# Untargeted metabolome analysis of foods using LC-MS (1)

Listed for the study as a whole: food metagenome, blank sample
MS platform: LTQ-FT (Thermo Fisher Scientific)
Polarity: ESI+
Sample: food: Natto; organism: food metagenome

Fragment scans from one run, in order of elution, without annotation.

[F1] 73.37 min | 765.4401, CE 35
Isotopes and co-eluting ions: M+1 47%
367.114 33
439.218 47
459.137 41
512.315 46
513.255 59
567.244 40
582.522 25
584.145 34
597.197 44
599.747 62
602.678 46
609.356 31
625.801 55
650.332 82
683.508 93
711.720 49
722.002 25
730.906 21
745.195 79
747.129 72
751.415 100
756.807 44

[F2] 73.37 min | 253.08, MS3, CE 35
128.868 13
151.047 100
165.085 4
167.081 8
185.122 12
203.920 4
210.857 5
225.249 15
238.121 11

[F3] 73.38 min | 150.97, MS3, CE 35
95.121 17
106.771 21
122.924 100
133.013 29

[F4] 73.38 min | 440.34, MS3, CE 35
268.323 13
286.274 71
341.183 7
394.422 26
411.790 4
412.397 100
422.377 3

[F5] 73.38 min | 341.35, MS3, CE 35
98.009 8
143.037 5
169.088 2
187.077 100
251.225 18
252.129 6
269.177 92

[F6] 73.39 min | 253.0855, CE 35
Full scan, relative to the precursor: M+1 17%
129.027 2
150.961 16
152.022 3
166.794 1
169.054 1
185.094 1
197.077 1
225.111 2
237.995 3
239.100 1
253.089 100

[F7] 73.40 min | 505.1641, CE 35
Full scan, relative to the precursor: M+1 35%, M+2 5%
227.083 3
253.102 100
267.189 2
270.111 2
279.138 2
311.329 3
337.217 4
356.144 3
398.059 2
431.292 3
461.367 4
466.353 2
468.201 4
486.432 9
487.431 9
491.242 3
495.146 3
499.191 6

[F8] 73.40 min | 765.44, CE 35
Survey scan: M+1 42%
290.981 21
374.333 19
421.370 22
439.289 100
467.429 17
487.374 25
501.117 30
512.238 39
513.335 40
566.383 16
581.531 35
587.583 19
597.471 58
615.193 37
619.177 22
636.523 18
639.717 46
642.789 17
645.564 22
648.626 24
747.154 60
751.855 26

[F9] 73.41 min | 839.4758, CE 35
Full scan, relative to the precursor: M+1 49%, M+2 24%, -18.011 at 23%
403.433 16
477.469 16
595.548 23
613.673 27
659.384 100
662.740 28
689.138 22
702.386 17
708.998 36
711.368 13
738.118 12
750.036 11
767.012 14
774.657 12
785.285 14
787.830 17
801.271 15
803.502 28
806.746 11
820.495 44
821.437 62
824.294 12

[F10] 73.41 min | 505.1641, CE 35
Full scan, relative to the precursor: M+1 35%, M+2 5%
183.948 35
221.155 37
242.022 22
254.146 25
339.410 33
346.304 28
374.146 34
387.265 24
403.870 32
413.375 26
427.411 40
431.303 54
437.915 23
440.342 30
444.450 65
470.061 95
483.561 28
487.445 89
488.107 62
489.096 100
490.152 55
497.285 73

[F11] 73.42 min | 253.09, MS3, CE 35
79.111 5
106.965 7
115.030 18
128.676 17
141.182 3
150.990 100
156.661 6
167.048 3
171.154 3
179.085 14
181.232 3
181.995 3
183.120 5
190.100 10
225.200 9
238.067 35

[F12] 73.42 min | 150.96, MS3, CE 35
122.909 100

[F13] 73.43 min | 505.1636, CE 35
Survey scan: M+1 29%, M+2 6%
253.086 100
337.136 23
355.313 7
356.132 6
365.258 10
373.311 15
374.174 6
391.082 9
405.402 7
421.242 5
432.360 6
434.902 8
436.881 8
439.863 7
459.279 10
468.423 9
472.205 6
477.652 6
486.450 29
487.473 23
488.449 8
495.348 11

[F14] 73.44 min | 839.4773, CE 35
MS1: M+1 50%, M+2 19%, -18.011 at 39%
557.356 17
582.010 27
583.325 16
613.163 24
613.837 12
630.268 20
641.179 15
651.571 11
653.035 17
659.257 84
679.542 10
703.813 17
752.856 12
759.426 14
760.563 15
795.522 16
803.416 18
812.530 13
816.961 34
821.272 100
826.864 26
828.193 12

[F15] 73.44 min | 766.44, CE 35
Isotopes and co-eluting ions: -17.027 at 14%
309.236 29
347.138 74
353.327 61
420.072 60
432.378 37
453.289 38
463.137 36
521.444 49
523.612 28
537.386 67
601.179 100
620.869 57
628.759 50
632.290 32
707.751 57
713.835 31
720.355 49
728.748 90
733.527 45
749.734 85
754.639 89
757.163 50

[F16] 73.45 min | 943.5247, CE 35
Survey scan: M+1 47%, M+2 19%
283.924 18
485.255 37
565.748 37
600.416 27
605.212 16
608.395 20
642.710 17
673.745 22
713.404 34
768.068 32
778.494 20
812.505 35
813.125 39
826.158 19
832.560 23
841.665 27
860.806 30
887.947 58
898.522 100
900.188 30
925.763 60
926.644 94

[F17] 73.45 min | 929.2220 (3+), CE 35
876.431 25
877.089 9
1003.388 9
1135.460 5
1180.589 100
1208.975 24
1209.680 11
1889.744 5
1904.652 25
1957.182 6
1967.179 58
1968.175 76
1969.171 73
1976.138 27
1977.943 12
1980.994 26
1982.360 9
1988.854 10
1991.038 11
1993.362 75
1996.871 12
1999.550 10

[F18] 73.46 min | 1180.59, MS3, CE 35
510.182 26
599.556 28
671.644 100
709.059 28
736.779 24
784.797 68
822.481 36
824.552 36
881.718 69
935.314 25
945.219 33
992.276 40
992.881 29
1001.636 78
1002.367 48
1003.343 32
1065.756 37
1081.703 65
1123.785 76
1139.525 39
1141.893 59
1147.475 29

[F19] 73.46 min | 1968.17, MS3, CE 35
1264.615 5
1767.965 17
1808.633 9
1810.570 27
1816.171 70
1854.711 23
1858.198 6
1866.973 38
1875.100 31
1878.694 57
1904.617 7
1916.167 5
1920.190 30
1922.081 19
1923.093 11
1924.820 13
1934.030 100
1944.780 7
1951.295 22
1953.046 64
1954.542 14
1962.288 8

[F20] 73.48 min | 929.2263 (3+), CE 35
427.206 8
826.138 8
876.450 10
967.928 7
1003.165 13
1171.302 8
1180.276 62
1180.960 18
1208.796 33
1924.112 8
1926.272 37
1934.613 11
1943.947 7
1952.434 18
1963.611 57
1965.997 30
1970.285 11
1974.621 87
1983.183 100
1987.547 36
1990.120 11
1991.521 9

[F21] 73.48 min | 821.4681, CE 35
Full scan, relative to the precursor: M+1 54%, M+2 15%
394.404 26
423.318 100
469.072 27
469.946 29
490.297 23
532.170 31
566.414 62
598.500 65
599.720 27
608.088 36
620.674 27
627.069 35
657.690 83
721.450 23
735.404 71
769.289 100
773.474 30
784.595 32
785.980 44
788.493 98
802.709 90
803.627 92

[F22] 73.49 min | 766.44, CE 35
352.430 26
440.416 22
494.282 28
559.537 25
605.852 45
619.685 26
620.349 27
644.459 38
649.672 33
651.606 98
658.525 24
663.854 86
666.005 36
685.400 29
694.132 39
695.538 43
700.978 51
707.930 69
722.671 69
747.513 64
748.485 48
757.379 100

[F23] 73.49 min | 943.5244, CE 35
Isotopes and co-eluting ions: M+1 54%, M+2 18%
472.663 19
567.178 31
581.162 43
585.475 26
598.524 21
600.150 29
621.504 27
701.351 43
738.443 21
761.262 23
783.484 47
800.229 49
816.881 30
835.128 26
847.348 33
851.823 33
853.380 100
854.144 26
883.563 32
913.415 22
926.704 85
935.511 21

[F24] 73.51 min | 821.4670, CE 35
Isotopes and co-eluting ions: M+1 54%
313.035 17
395.373 87
423.503 100
469.398 57
471.458 20
479.083 18
540.850 45
595.562 17
627.496 27
645.265 21
689.258 24
690.438 34
694.040 27
696.037 22
716.194 29
719.107 21
759.760 24
774.642 28
779.261 88
785.427 33
802.818 36
803.790 23

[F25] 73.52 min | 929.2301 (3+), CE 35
876.380 2
1180.444 13
1208.781 10
1209.439 3
1892.667 2
1909.297 14
1942.885 4
1945.941 11
1962.663 4
1967.073 4
1968.128 8
1974.346 3
1976.445 15
1984.265 7
1987.910 3
1991.779 6
1996.171 20
1998.441 9
1999.871 100

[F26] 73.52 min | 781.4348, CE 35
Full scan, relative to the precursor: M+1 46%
438.335 29
507.613 34
551.797 31
596.668 63
629.075 29
630.416 30
632.862 32
633.657 43
650.067 85
661.975 27
692.698 62
694.512 36
713.795 51
727.423 33
736.978 86
745.172 100
747.713 58
749.214 61
763.563 93
766.103 38
771.662 31
772.288 43

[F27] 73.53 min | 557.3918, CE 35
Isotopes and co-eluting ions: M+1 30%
398.292 6
426.240 100
440.269 3
539.312 7

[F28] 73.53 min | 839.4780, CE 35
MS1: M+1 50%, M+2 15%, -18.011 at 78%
412.385 23
444.661 52
566.354 36
605.845 49
613.874 91
655.048 24
660.488 23
684.381 23
710.501 29
741.711 27
749.401 38
769.971 24
774.508 34
784.440 32
785.370 61
792.465 38
797.567 27
805.798 24
807.652 39
822.191 100
823.093 57
830.432 43

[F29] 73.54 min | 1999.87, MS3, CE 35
1746.722 9
1842.607 11
1855.295 30
1879.012 5
1905.884 3
1910.571 4
1928.386 10
1931.568 100
1941.705 27
1943.342 3
1944.020 19
1947.750 7
1949.363 4
1958.377 6
1960.250 3
1962.969 7
1965.914 53
1972.680 12
1984.250 6
1992.257 3
1996.323 25
1997.097 20

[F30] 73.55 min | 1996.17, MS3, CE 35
1775.910 4
1818.836 3
1865.878 6
1868.962 18
1877.612 16
1898.373 100
1903.329 72
1912.448 9
1913.947 47
1916.834 13
1922.414 69
1923.466 5
1942.023 3
1943.308 9
1945.802 8
1951.221 16
1956.346 4
1958.401 11
1961.466 10
1978.178 3
1986.863 6
1988.165 13
